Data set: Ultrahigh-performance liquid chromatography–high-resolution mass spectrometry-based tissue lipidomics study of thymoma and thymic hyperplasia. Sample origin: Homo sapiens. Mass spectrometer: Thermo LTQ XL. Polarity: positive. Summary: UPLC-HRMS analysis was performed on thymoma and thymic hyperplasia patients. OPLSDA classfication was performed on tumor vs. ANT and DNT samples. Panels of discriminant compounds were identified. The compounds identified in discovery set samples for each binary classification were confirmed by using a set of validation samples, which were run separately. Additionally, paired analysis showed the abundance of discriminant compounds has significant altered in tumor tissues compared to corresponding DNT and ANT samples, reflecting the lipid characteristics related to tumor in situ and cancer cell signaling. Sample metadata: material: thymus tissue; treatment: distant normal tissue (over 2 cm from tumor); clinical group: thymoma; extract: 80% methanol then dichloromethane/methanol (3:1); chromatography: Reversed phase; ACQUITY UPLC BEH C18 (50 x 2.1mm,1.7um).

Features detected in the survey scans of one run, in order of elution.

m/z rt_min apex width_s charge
580.248 0.55 1.1e4 7 -
544.285 0.55 1.1e4 6 -
524.259 0.55 1.1e4 4 -
129.102 0.55 1.1e4 7 -
288.253 0.55 9.1e3 7 -
277.104 0.55 8.1e3 5 -
409.181 0.55 8.1e3 6 -
386.155 0.55 7.6e3 7 -
600.276 0.55 7.5e3 5 -
430.911 0.55 6.5e3 4 -
157.170 0.55 6.3e3 5 -
630.249 0.55 6.0e3 5 -
246.170 0.55 5.7e3 6 -
586.336 0.55 4.6e3 5 -
566.270 0.57 6.4e4 6 1
172.133 0.57 6.4e4 5 -
273.167 0.57 6.1e4 4 -
340.157 0.57 4.9e4 5 1
446.252 0.57 2.5e4 6 1
175.119 0.57 2.1e4 14 -
106.049 0.57 2.1e4 5 -
542.269 0.57 2.1e4 6 -
490.278 0.57 2.0e4 4 -
570.337 0.57 1.9e4 6 -
582.265 0.57 1.8e4 7 -
165.102 0.57 1.7e4 4 -
584.280 0.57 1.6e4 6 1
334.294 0.57 1.5e4 6 -
120.065 0.57 1.4e4 9 -
584.316 0.57 1.3e4 6 -
200.164 0.57 1.3e4 5 -
321.130 0.57 1.2e4 5 -
331.208 0.57 1.2e4 4 -
453.207 0.57 1.2e4 5 -
624.272 0.57 1.1e4 6 -
608.317 0.57 1.1e4 6 -
133.133 0.57 1.0e4 7 -
588.252 0.57 1.0e4 4 -
158.118 0.57 9.9e3 6 -
188.128 0.57 9.2e3 6 -
273.254 0.57 9.2e3 7 -
552.290 0.57 9.2e3 6 -
412.208 0.57 8.7e3 6 -
146.165 0.57 8.6e3 4 -
331.273 0.57 8.1e3 4 -
497.233 0.57 7.6e3 4 -
594.300 0.57 7.6e3 6 -
564.254 0.57 7.4e3 5 -
614.254 0.57 7.3e3 6 -
316.175 0.57 7.2e3 4 -
284.207 0.57 6.8e3 5 -
193.143 0.57 6.3e3 6 -
202.144 0.57 5.8e3 9 -
558.264 0.57 5.0e3 5 -
122.125 0.57 4.1e3 8 -
590.272 0.57 3.9e3 4 -
608.280 0.57 3.6e3 5 -
409.161 0.58 4.6e4 4 -
526.275 0.58 4.2e4 6 1
508.265 0.58 3.6e4 6 -
550.275 0.58 2.9e4 7 1
568.321 0.58 2.4e4 5 -
196.809 0.58 2.3e4 6 -
251.185 0.58 2.2e4 6 -
214.180 0.58 1.9e4 5 -
244.191 0.58 1.7e4 6 -
476.261 0.58 1.2e4 11 -
148.060 0.58 9.6e3 11 -
592.324 0.58 7.9e3 6 -
230.175 0.58 7.7e3 8 -
198.688 0.58 6.7e3 8 -
216.063 0.58 5.8e3 7 -
624.311 0.58 5.4e3 5 -
227.164 0.58 4.5e3 8 -
228.196 0.60 5.5e4 5 -
548.259 0.60 2.2e4 7 -
550.310 0.60 1.7e4 5 -
541.274 0.60 1.2e4 5 -
823.361 0.60 8.4e3 4 -
147.112 0.61 2.2e4 9 -
532.263 0.61 1.4e4 9 -
660.455 0.61 9.9e3 4 -
474.257 0.61 9.8e3 9 -
460.172 0.61 8.5e3 5 -
529.325 0.61 7.3e3 11 -
103.111 0.61 6.1e3 5 -
583.269 0.61 5.1e3 6 -
851.394 0.63 5.9e4 6 1
536.332 0.63 4.4e4 8 1
818.407 0.63 4.2e4 5 1
433.250 0.63 3.5e4 7 -
196.805 0.63 3.5e4 4 -
534.316 0.63 3.4e4 7 1
460.238 0.63 3.3e4 8 -
660.443 0.63 1.9e4 5 -
794.775 0.63 1.7e4 9 -
108.311 0.63 1.0e4 6 -
135.080 0.63 7.6e3 7 -
115.319 0.63 6.0e3 8 -
108.060 0.64 3.2e4 6 -
273.493 0.64 2.5e4 10 -
406.351 0.64 2.4e4 6 -
478.319 0.64 1.7e4 6 -
437.200 0.64 1.7e4 6 -
135.077 0.64 1.7e4 5 -
119.083 0.64 1.4e4 6 -
198.700 0.64 1.0e4 8 -
503.309 0.64 9.0e3 8 -
524.482 0.64 7.7e3 5 -
315.380 0.64 7.7e3 8 -
576.326 0.64 6.3e3 12 -
198.774 0.64 4.7e3 5 -
483.247 0.66 6.6e4 9 1
275.284 0.66 4.6e4 4 -
433.223 0.66 4.2e4 5 -
486.282 0.66 2.8e4 8 1
198.693 0.66 2.5e4 9 -
732.501 0.66 2.4e4 5 1
115.068 0.66 1.9e4 9 -
192.138 0.66 1.7e4 4 -
198.698 0.66 1.5e4 9 -
526.287 0.66 1.3e4 5 -
965.836 0.66 1.2e4 13 -
479.322 0.66 9.0e3 5 -
189.097 0.66 6.1e3 12 -
190.785 0.66 5.8e3 11 -
500.275 0.67 6.7e4 13 1
432.208 0.67 6.1e4 8 1
432.262 0.67 5.5e4 7 1
283.741 0.67 3.2e4 11 -
555.523 0.67 2.0e4 4 -
560.333 0.67 1.6e4 7 -
488.262 0.67 1.5e4 7 -
429.262 0.67 1.4e4 11 -
269.165 0.67 1.2e4 5 -
186.221 0.67 1.1e4 4 -
281.080 0.67 1.1e4 5 -
517.325 0.67 1.0e4 6 -
312.253 0.67 9.3e3 7 -
415.228 0.67 8.6e3 7 -
214.253 0.67 6.6e3 8 -
125.986 0.67 6.5e3 8 -
310.237 0.67 5.6e3 12 -
274.298 0.69 4.9e4 6 2
286.310 0.69 4.8e4 5 1
518.285 0.69 3.9e4 7 1
274.251 0.69 3.7e4 6 -
274.249 0.69 3.6e4 6 -
432.285 0.69 2.6e4 7 -
304.299 0.69 2.6e4 7 -
460.319 0.69 2.6e4 6 -
512.295 0.69 2.4e4 5 1
415.198 0.69 2.3e4 8 -
432.188 0.69 2.3e4 6 -
460.220 0.69 2.0e4 7 -
834.350 0.69 1.9e4 5 1
244.263 0.69 1.9e4 4 -
460.214 0.69 1.9e4 7 -
516.269 0.69 1.3e4 11 -
496.300 0.69 1.3e4 9 -
554.342 0.69 1.2e4 9 -
416.202 0.69 1.1e4 10 -
600.424 0.69 1.1e4 4 -
473.262 0.69 9.8e3 8 -
302.269 0.69 8.6e3 5 -
241.461 0.69 8.1e3 11 -
397.198 0.69 7.3e3 10 -
460.288 0.70 5.3e4 7 1
534.280 0.70 4.8e4 9 1
494.285 0.70 4.6e4 6 -
316.284 0.70 3.4e4 5 -
343.294 0.70 2.1e4 5 -
314.268 0.70 1.1e4 11 -
687.463 0.70 9.6e3 4 -
490.305 0.70 9.5e3 13 -
200.237 0.70 8.7e3 5 -
486.263 0.70 8.7e3 6 -
330.263 0.70 8.5e3 5 -
538.348 0.70 8.3e3 5 -
504.294 0.70 6.5e3 9 -
170.066 0.72 3.9e4 13 -
288.289 0.72 3.7e4 6 -
256.263 0.72 3.4e4 5 -
708.282 0.72 1.1e4 6 1
151.035 0.72 9.7e3 11 -
546.317 0.72 7.4e3 7 -
474.094 0.72 7.3e3 5 -
390.356 0.73 5.8e4 5 1
145.169 0.73 5.5e4 7 -
278.247 0.73 3.4e4 6 -
339.300 0.73 3.2e4 6 -
322.237 0.73 2.2e4 5 -
324.274 0.73 1.7e4 5 -
357.310 0.73 1.1e4 6 -
439.190 0.73 9.2e3 5 -
168.122 0.73 6.7e3 7 -
268.227 0.73 6.0e3 6 -
263.221 0.73 5.1e3 4 -
344.227 0.73 4.6e3 6 -
436.266 0.73 4.0e3 4 -
356.278 0.73 3.9e3 5 -
294.206 0.75 4.5e4 5 -
280.248 0.75 3.2e4 5 -
238.180 0.75 2.2e4 4 -
266.211 0.75 1.6e4 4 -
115.122 0.75 1.1e4 7 -
716.508 0.75 9.8e3 5 -
368.299 0.75 9.6e3 4 -
314.341 0.75 8.4e3 5 -
221.153 0.75 7.5e3 4 -
136.061 0.75 6.4e3 5 -
342.299 0.75 5.9e3 5 -
270.243 0.75 5.6e3 6 -
279.231 0.75 5.4e3 4 -
186.148 0.75 5.3e3 7 -
356.315 0.75 4.3e3 4 -
174.160 0.76 5.6e4 8 -
359.326 0.76 4.8e4 5 1
116.070 0.76 3.5e4 8 -
103.122 0.76 1.6e4 10 -
436.340 0.76 1.3e4 5 -
112.086 0.76 8.8e3 7 -
369.346 0.76 7.8e3 4 -
664.461 0.76 4.7e3 4 -
708.487 0.76 4.4e3 5 -
242.284 0.76 4.4e3 4 -
370.161 0.76 3.6e3 4 -
548.149 0.78 3.9e4 5 1
518.321 0.78 3.1e4 5 -
205.086 0.78 1.8e4 5 -
522.282 0.78 1.7e4 6 -
295.226 0.78 1.4e4 4 -
400.167 0.78 1.3e4 5 -
429.403 0.78 1.1e4 9 -
286.273 0.78 9.6e3 4 -
352.247 0.78 8.4e3 7 -
380.278 0.78 8.4e3 6 -
318.240 0.78 7.0e3 4 -
468.307 0.80 3.1e4 5 -
568.337 0.80 2.2e4 7 -
316.320 0.80 8.8e3 6 -
799.325 0.81 1.5e4 5 -
528.134 0.83 6.7e4 8 1
528.116 0.83 4.8e4 6 1
528.208 0.83 4.4e4 5 -
942.362 0.83 3.5e4 7 -
532.187 0.83 2.5e4 4 -
369.383 0.83 1.8e4 4 -
502.268 0.83 1.6e4 4 -
530.294 0.83 1.1e4 5 -
1173.301 0.84 5.7e4 4 1
530.100 0.84 5.6e4 5 -
530.210 0.84 5.4e4 5 1
531.176 0.84 5.1e4 6 1
273.493 0.84 4.4e4 5 -
530.232 0.84 3.4e4 5 -
530.223 0.84 3.4e4 6 -
117.481 0.84 3.4e4 4 -
531.120 0.84 3.3e4 3 -
529.203 0.84 3.0e4 4 -
794.753 0.84 2.7e4 8 -
530.280 0.84 2.6e4 8 -
531.199 0.84 2.5e4 6 -
530.269 0.84 2.4e4 4 -
520.321 0.84 2.2e4 6 -
572.253 0.84 2.1e4 4 -
117.703 0.84 2.1e4 4 -
634.449 0.84 2.1e4 4 -
530.021 0.84 1.8e4 5 -
132.291 0.84 1.7e4 5 -
530.003 0.84 1.7e4 4 -
198.698 0.84 1.7e4 10 -
132.792 0.84 1.6e4 6 -
198.685 0.84 1.6e4 7 -
418.388 0.84 1.5e4 6 -
524.274 0.84 1.5e4 5 -
468.087 0.84 1.2e4 6 -
530.027 0.84 1.2e4 6 -
1111.633 0.84 9.7e3 4 -
428.036 0.84 8.7e3 5 -
512.131 0.84 8.3e3 7 -
196.800 0.86 6.5e4 4 -
452.276 0.86 5.7e4 6 1
1171.303 0.86 5.1e4 5 1
132.042 0.86 4.8e4 6 -
530.217 0.86 4.5e4 5 1
132.541 0.86 4.5e4 4 -
530.096 0.86 4.3e4 6 -
510.150 0.86 4.2e4 6 1
198.693 0.86 3.9e4 6 -
944.358 0.86 3.6e4 8 1
530.246 0.86 3.4e4 6 -
530.069 0.86 3.3e4 5 -
514.140 0.86 2.9e4 5 -
794.768 0.86 2.9e4 10 -
530.077 0.86 2.8e4 5 -
429.272 0.86 2.6e4 9 -
1169.304 0.86 2.5e4 6 1
513.148 0.86 2.4e4 5 -
530.091 0.86 2.4e4 6 -
308.279 0.86 2.1e4 7 -
530.287 0.86 2.1e4 6 -
298.346 0.86 2.1e4 3 -
965.856 0.86 2.1e4 9 -
132.293 0.86 2.0e4 4 -
530.088 0.86 2.0e4 6 -
618.149 0.86 1.9e4 9 -
337.272 0.86 1.8e4 4 -
542.318 0.86 1.8e4 6 -
133.040 0.86 1.6e4 6 -
469.093 0.86 1.6e4 5 -
241.467 0.86 1.4e4 9 -
315.384 0.86 1.4e4 9 -
484.280 0.86 1.3e4 5 -
125.575 0.86 1.1e4 5 -
190.789 0.86 1.1e4 8 -
531.578 0.86 1.0e4 4 -
997.622 0.87 6.4e4 4 1
1047.492 0.87 6.1e4 4 1
298.274 0.87 5.3e4 9 1
283.741 0.87 5.0e4 6 -
1021.622 0.87 4.6e4 5 1
529.309 0.87 4.1e4 8 -
546.397 0.87 4.0e4 4 -
530.239 0.87 4.0e4 5 -
198.690 0.87 3.3e4 6 -
943.367 0.87 2.5e4 8 -
1005.444 0.87 2.4e4 4 1
590.424 0.87 2.3e4 7 -
426.036 0.87 1.9e4 6 -
119.574 0.87 1.8e4 5 -
468.093 0.87 1.5e4 7 -
524.690 0.87 1.1e4 5 -
342.372 0.87 1.0e4 4 -
562.241 0.87 9.9e3 4 -
324.289 0.89 3.7e4 6 -
570.353 0.89 2.4e4 8 -
458.346 0.89 2.0e4 4 -
528.265 0.89 1.8e4 6 -
428.030 0.89 1.3e4 5 -
352.305 0.89 1.1e4 8 -
478.275 0.90 5.2e4 7 1
196.805 0.90 4.8e4 4 -
400.377 0.90 3.7e4 4 -
510.143 0.90 3.6e4 9 -
478.260 0.90 3.0e4 6 -
478.324 0.90 2.9e4 7 -
506.286 0.90 2.4e4 4 -
198.695 0.90 2.0e4 12 -
414.320 0.90 1.8e4 4 -
548.298 0.90 1.7e4 4 -
415.200 0.90 1.3e4 10 -
1142.246 0.90 7.7e3 4 -
286.310 0.92 5.7e4 5 -
548.253 0.92 2.8e4 5 -
370.294 0.92 2.4e4 4 -
973.620 0.92 2.2e4 4 1
600.465 0.92 1.8e4 5 -
644.492 0.92 1.5e4 4 -
572.368 0.93 4.0e4 5 1
502.315 0.93 2.7e4 10 -
530.342 0.93 2.1e4 6 -
556.439 0.93 2.0e4 6 -
610.368 0.93 1.5e4 4 -
1007.605 0.93 1.5e4 5 -
344.315 0.93 1.0e4 5 -
242.284 0.93 1.0e4 5 -
375.320 0.93 8.9e3 5 -
658.509 0.93 8.7e3 5 -
430.407 0.93 8.3e3 16 -
532.350 0.93 4.2e3 4 -
352.320 0.95 2.9e4 6 -
512.414 0.95 2.7e4 5 1
722.457 0.95 1.8e4 5 -
399.393 0.95 1.6e4 5 1
336.325 0.95 1.3e4 4 -
706.463 0.95 1.1e4 6 -
312.325 0.95 9.4e3 6 -
311.305 0.95 7.8e3 6 -
404.205 0.95 7.8e3 13 -
654.329 0.95 7.6e3 9 -
636.383 0.95 7.5e3 6 -
112.086 0.95 6.1e3 8 -
175.118 0.95 4.4e3 26 -
172.096 0.95 4.2e3 12 -
468.388 0.96 3.0e4 6 -
594.374 0.96 2.2e4 8 1
957.590 0.96 1.5e4 7 -
397.377 0.96 1.1e4 6 -
518.321 0.96 9.6e3 6 1
399.357 0.96 6.9e3 5 -
272.258 0.96 5.6e3 24 -
682.362 0.96 4.5e3 7 -
666.431 0.98 5.8e4 6 1
384.346 0.98 4.6e4 12 -
424.362 0.98 3.1e4 6 -
975.636 0.98 1.7e4 5 -
526.144 0.98 1.5e4 6 -
570.455 0.98 1.0e4 6 -
403.356 0.98 1.0e4 5 -
